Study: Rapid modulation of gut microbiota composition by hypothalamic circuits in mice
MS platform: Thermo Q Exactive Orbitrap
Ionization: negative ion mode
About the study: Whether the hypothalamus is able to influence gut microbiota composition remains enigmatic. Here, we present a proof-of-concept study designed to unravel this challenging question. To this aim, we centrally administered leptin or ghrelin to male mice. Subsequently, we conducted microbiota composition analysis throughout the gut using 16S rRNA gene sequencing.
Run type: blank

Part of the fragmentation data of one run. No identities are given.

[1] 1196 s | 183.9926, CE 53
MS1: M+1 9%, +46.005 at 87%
68.9958 100
69.9992 37
113.9904 16
112.9870 7
140.8241 6
70.9337 5
102.9796 5

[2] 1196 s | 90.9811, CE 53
84.4419 100

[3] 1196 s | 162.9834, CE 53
61.9883 100
118.9941 56
61.0392 17

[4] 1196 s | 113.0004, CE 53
68.9959 100

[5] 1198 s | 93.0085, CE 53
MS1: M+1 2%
65.0147 100
55.7496 79
80.4193 77
79.6706 73
50.5843 73
64.2313 71

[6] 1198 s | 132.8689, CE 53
132.8693 100
68.9958 32
112.9868 8
91.9933 5

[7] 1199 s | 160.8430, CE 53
160.8434 100
91.9925 15
131.9868 14
83.8903 11
75.9678 11
73.9540 11
50.0192 10
51.0188 8

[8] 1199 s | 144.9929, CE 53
80.9962 100
98.9731 38
78.9659 24
91.9901 20
96.9770 19
89.9088 14
127.8912 14

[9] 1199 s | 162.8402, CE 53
162.8405 100
61.9884 52
118.9940 32
91.9925 21

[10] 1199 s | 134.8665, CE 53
134.8667 100
91.9897 5
53.3389 3

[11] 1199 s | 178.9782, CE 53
84.9912 100
121.5838 6
114.2254 6
58.2113 5

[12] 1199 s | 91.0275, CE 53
81.2158 100
65.2542 88
58.2606 79
66.3468 78
75.5199 72

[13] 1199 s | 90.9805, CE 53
74.0078 100
63.5522 90
61.8737 89

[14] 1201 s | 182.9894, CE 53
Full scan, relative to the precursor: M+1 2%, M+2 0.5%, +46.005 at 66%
68.9959 100
112.9870 26

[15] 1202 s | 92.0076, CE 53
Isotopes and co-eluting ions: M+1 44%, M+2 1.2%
54.4545 100
79.9742 90
67.7731 85

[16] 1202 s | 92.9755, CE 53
79.2042 100
86.6965 95
50.8900 79

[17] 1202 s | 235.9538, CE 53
61.9883 100
91.9903 5
175.3810 3
68.8470 3
218.0177 3
126.7084 3
63.1585 2
53.5632 2

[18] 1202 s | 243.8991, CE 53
61.9883 100
89.9271 7
103.9220 6
195.0503 5
68.0866 5

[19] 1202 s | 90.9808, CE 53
77.0538 100
64.8181 87
82.0935 81

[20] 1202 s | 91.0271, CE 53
70.1332 100
65.4155 99
70.7645 91
60.8172 88
54.4815 79

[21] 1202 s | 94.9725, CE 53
76.9703 100
91.9911 99
63.3071 78

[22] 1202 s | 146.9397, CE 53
61.9883 100

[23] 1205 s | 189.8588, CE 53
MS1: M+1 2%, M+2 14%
61.9883 100
143.8665 62
161.8772 39
189.8591 8
91.9902 3
105.9867 2
57.9830 2

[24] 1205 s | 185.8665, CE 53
61.9884 100
139.8741 50
157.8850 49
97.9384 20

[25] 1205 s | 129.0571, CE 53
84.9437 100
69.5781 8
91.9925 7
127.3508 7
61.9885 7
53.4778 6

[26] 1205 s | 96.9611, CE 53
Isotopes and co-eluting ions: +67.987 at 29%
96.9611 100
78.9594 36
79.9577 32
62.2676 4

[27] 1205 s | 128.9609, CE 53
84.9438 100
91.9919 11
85.0303 10
60.9457 8

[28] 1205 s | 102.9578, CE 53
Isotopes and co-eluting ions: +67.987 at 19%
59.0137 100
91.9910 97
57.0345 67
91.5635 66
84.3747 61
67.8365 58
79.6798 51

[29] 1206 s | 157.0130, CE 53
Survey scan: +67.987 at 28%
89.0250 100
91.9911 50
122.8237 44
77.8187 40
101.4641 39

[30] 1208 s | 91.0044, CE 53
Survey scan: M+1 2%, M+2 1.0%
60.7871 100
57.0099 90
57.1598 89
52.5869 89
